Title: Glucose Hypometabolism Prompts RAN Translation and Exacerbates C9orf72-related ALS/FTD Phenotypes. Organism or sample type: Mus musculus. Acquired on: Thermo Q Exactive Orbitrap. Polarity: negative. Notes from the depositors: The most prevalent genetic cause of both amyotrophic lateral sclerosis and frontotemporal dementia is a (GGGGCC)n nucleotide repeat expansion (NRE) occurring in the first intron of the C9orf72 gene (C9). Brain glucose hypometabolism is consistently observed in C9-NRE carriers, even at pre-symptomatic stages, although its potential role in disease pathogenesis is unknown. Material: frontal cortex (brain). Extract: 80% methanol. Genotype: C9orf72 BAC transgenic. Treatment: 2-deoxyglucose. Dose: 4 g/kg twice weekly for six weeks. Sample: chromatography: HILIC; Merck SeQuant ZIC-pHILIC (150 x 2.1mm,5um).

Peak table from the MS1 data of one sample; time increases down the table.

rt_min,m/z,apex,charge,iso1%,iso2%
12.48,140.976,1.3e5,-,-,-
12.48,522.942,6.5e4,-,-,-
12.48,254.034,6.5e4,-,-,-
12.48,189.004,6.1e4,-,-,-
12.48,652.755,5.2e4,-,-,-
12.48,194.574,4.9e4,-,-,-
12.50,158.925,2.4e5,-,-,-
12.50,134.943,2.2e5,-,-,-
12.50,398.885,1.5e5,-,-,-
12.50,448.911,9.8e4,-,-,-
12.50,684.830,9.4e4,-,-,-
12.50,138.980,7.4e4,-,-,-
12.50,286.981,6.0e4,-,-,-
12.50,202.072,5.5e4,-,-,-
12.50,73.233,4.7e4,-,-,-
12.50,234.913,4.6e4,-,-,-
12.50,134.025,3.7e4,-,-,-
12.52,424.965,3.5e5,-,-,-
12.52,586.854,2.1e5,-,-,-
12.52,176.942,1.5e5,-,-,-
12.52,404.052,1.2e5,-,-,-
12.52,292.937,9.3e4,-,-,-
12.52,214.996,9.0e4,-,-,-
12.52,171.102,8.5e4,-,-,-
12.52,392.904,8.0e4,-,-,-
12.52,175.946,7.0e4,-,-,-
12.52,397.889,6.2e4,-,-,-
12.52,232.902,5.8e4,-,-,-
12.52,176.875,5.7e4,-,-,-
12.52,782.807,4.5e4,-,-,-
12.52,308.978,3.7e4,-,-,-
12.52,195.321,3.6e4,-,-,-
12.52,139.980,3.5e4,-,-,-
12.54,610.799,3.5e5,-,-,-
12.54,173.009,2.6e5,-,-,-
12.54,176.928,1.6e5,-,-,-
12.54,187.001,1.2e5,-,-,-
12.54,125.900,1.1e5,-,-,-
12.54,496.863,1.0e5,-,-,-
12.54,191.056,9.5e4,-,-,-
12.54,176.998,8.1e4,-,-,-
12.54,147.020,7.3e4,-,-,-
12.54,308.057,7.1e4,-,-,-
12.54,147.076,7.0e4,-,-,-
12.54,234.158,6.1e4,-,-,-
12.54,270.986,5.8e4,-,-,-
12.54,115.015,4.4e4,-,-,-
12.54,170.082,3.8e4,-,-,-
12.54,171.077,3.7e4,-,-,-
12.54,180.030,3.6e4,-,-,-
12.54,119.039,3.5e4,-,-,-
12.54,89.046,3.2e4,-,-,-
12.56,383.026,1.3e5,-,-,-
12.56,485.101,7.9e4,-,-,-
12.56,242.047,6.0e4,-,-,-
12.56,517.998,4.7e4,-,-,-
12.56,612.801,3.8e4,-,-,-
12.56,330.879,3.8e4,-,-,-
12.56,152.996,3.5e4,-,-,-
12.56,145.087,3.5e4,-,-,-
12.56,416.841,3.0e4,-,-,-
12.58,252.018,3.2e5,1,7,-
12.58,115.040,3.1e5,-,-,-
12.58,96.995,2.8e5,-,-,-
12.58,420.021,2.5e5,-,-,-
12.58,285.049,2.4e5,-,-,-
12.58,73.029,2.3e5,-,-,-
12.58,290.034,1.8e5,-,-,-
12.58,198.917,1.7e5,-,-,-
12.58,171.139,9.8e4,-,-,-
12.58,146.025,8.9e4,-,-,-
12.58,254.958,8.2e4,-,-,-
12.58,96.963,6.1e4,-,-,-
12.58,96.839,5.9e4,-,-,-
12.58,159.004,5.0e4,-,-,-
12.58,342.983,4.9e4,-,-,-
12.58,169.062,4.0e4,-,-,-
12.58,133.052,3.8e4,-,-,-
12.58,236.948,3.1e4,-,-,-
12.58,185.154,2.9e4,-,-,-
12.61,302.056,1.5e5,-,-,-
12.61,261.028,1.5e5,-,-,-
12.61,275.023,8.4e4,-,-,-
12.61,608.836,6.1e4,-,-,-
12.61,234.007,4.5e4,-,-,-
12.61,219.062,4.5e4,-,-,-
12.61,155.071,4.3e4,-,-,-
12.61,256.981,3.7e4,-,-,-
12.61,178.050,3.6e4,-,-,-
12.63,103.040,1.8e5,-,-,-
12.63,190.018,1.2e5,-,-,-
12.63,189.051,9.3e4,-,-,-
12.63,260.025,6.9e4,-,-,-
12.63,131.091,5.6e4,-,-,-
12.63,204.999,4.3e4,-,-,-
12.63,365.053,4.2e4,-,-,-
12.63,549.113,3.5e4,-,-,-
12.65,252.992,1.7e5,-,-,-
12.65,135.945,1.1e5,-,-,-
12.65,304.991,1.1e5,-,-,-
12.65,363.038,9.8e4,-,-,-
12.65,454.976,8.0e4,-,-,-
12.65,146.984,6.3e4,-,-,-
12.65,287.995,5.4e4,-,-,-
12.65,184.061,5.2e4,-,-,-
12.65,385.034,4.2e4,-,-,-
12.65,100.040,3.8e4,-,-,-
12.67,289.115,9.4e4,-,-,-
12.67,216.013,7.8e4,-,-,-
12.67,197.895,7.6e4,-,-,-
12.67,147.038,5.2e4,-,-,-
12.67,246.010,4.0e4,-,-,-
12.67,706.812,4.0e4,-,-,-
12.67,251.996,3.9e4,-,-,-
12.67,210.992,3.7e4,-,-,-
12.67,119.030,3.5e4,-,-,-
12.67,127.076,3.2e4,-,-,-
12.69,116.983,6.4e4,-,-,-
12.69,262.093,3.8e4,-,-,-
12.69,119.039,3.8e4,-,-,-
12.71,96.945,1.1e5,-,-,-
12.71,261.037,4.4e4,-,-,-
12.71,178.884,4.0e4,-,-,-
12.71,278.034,3.2e4,-,-,-
12.73,170.997,1.4e5,-,-,-
12.73,534.804,5.3e4,-,-,-
12.73,139.007,5.3e4,-,-,-
12.73,314.993,4.7e4,-,-,-
12.73,161.035,3.6e4,-,-,-
12.73,194.900,3.5e4,-,-,-
12.75,124.007,2.4e5,-,-,-
12.75,259.013,1.9e5,-,-,-
12.75,279.566,1.7e5,2,25,-
12.75,343.066,1.4e5,-,-,-
12.75,174.017,7.0e4,-,-,-
12.75,312.977,5.5e4,-,-,-
12.75,137.940,4.9e4,-,-,-
12.75,158.126,3.4e4,-,-,-
12.75,428.856,3.1e4,-,-,-
12.77,125.900,8.8e4,-,-,-
12.77,181.014,8.4e4,-,-,-
12.77,172.025,4.8e4,-,-,-
12.77,295.089,4.3e4,-,-,-
12.77,632.781,3.6e4,-,-,-
12.77,198.959,3.4e4,-,-,-
12.77,238.892,3.1e4,-,-,-
12.77,119.039,3.1e4,-,-,-
12.77,532.841,3.1e4,-,-,-
12.80,199.001,5.4e4,-,-,-
12.80,256.236,3.0e4,-,-,-
12.82,266.967,2.7e5,-,-,-
12.82,364.944,5.3e4,-,-,-
12.82,482.102,4.8e4,-,-,-
12.82,296.978,4.5e4,-,-,-
12.82,193.050,3.5e4,-,-,-
12.84,432.856,6.7e4,-,-,-
12.88,122.025,2.5e5,-,-,-
12.88,458.853,4.1e4,-,-,-
12.88,474.812,3.7e4,-,-,-
12.88,99.020,3.1e4,-,-,-
12.88,343.077,3.1e4,-,-,-
12.88,284.267,3.0e4,-,-,-
12.90,283.987,1.6e5,1,11,-
12.90,402.994,9.5e4,-,-,-
12.90,241.059,8.9e4,-,-,-
12.90,208.018,7.3e4,-,-,-
12.90,484.987,4.5e4,-,-,-
12.90,301.055,3.2e4,-,-,-
12.92,387.010,4.1e5,1,10,-
12.92,160.025,3.0e5,1,6,-
12.92,549.052,2.2e5,1,20,-
12.92,352.890,1.1e5,-,-,-
12.92,235.057,4.1e4,-,-,-
12.92,454.838,3.5e4,-,-,-
12.95,341.072,3.3e4,-,-,-
12.97,435.119,2.0e5,1,17,-
12.97,446.976,3.1e4,-,-,-
12.99,394.846,1.4e5,1,12,-
12.99,236.903,1.4e5,-,-,-
12.99,314.064,5.7e4,-,-,-
12.99,421.065,2.9e4,-,-,-
13.01,319.043,2.5e5,1,10,-
13.01,417.020,7.1e4,-,-,-
13.01,251.052,6.2e4,-,-,-
13.01,190.036,4.6e4,-,-,-
13.03,255.913,5.8e4,-,-,-
13.03,274.872,4.5e4,-,-,-
13.03,315.879,4.0e4,-,-,-
13.03,331.984,3.8e4,-,-,-
13.03,434.864,3.5e4,-,-,-
13.03,296.869,3.5e4,-,-,-
13.03,337.995,3.4e4,-,-,-
13.03,410.867,3.3e4,-,-,-
13.03,96.995,3.1e4,-,-,-
13.05,314.880,4.1e5,-,-,-
13.05,240.018,3.4e5,-,-,-
13.05,523.057,1.2e5,-,-,-
13.05,392.857,6.3e4,-,-,-
13.05,332.890,6.2e4,-,-,-
13.05,220.046,4.6e4,-,-,-
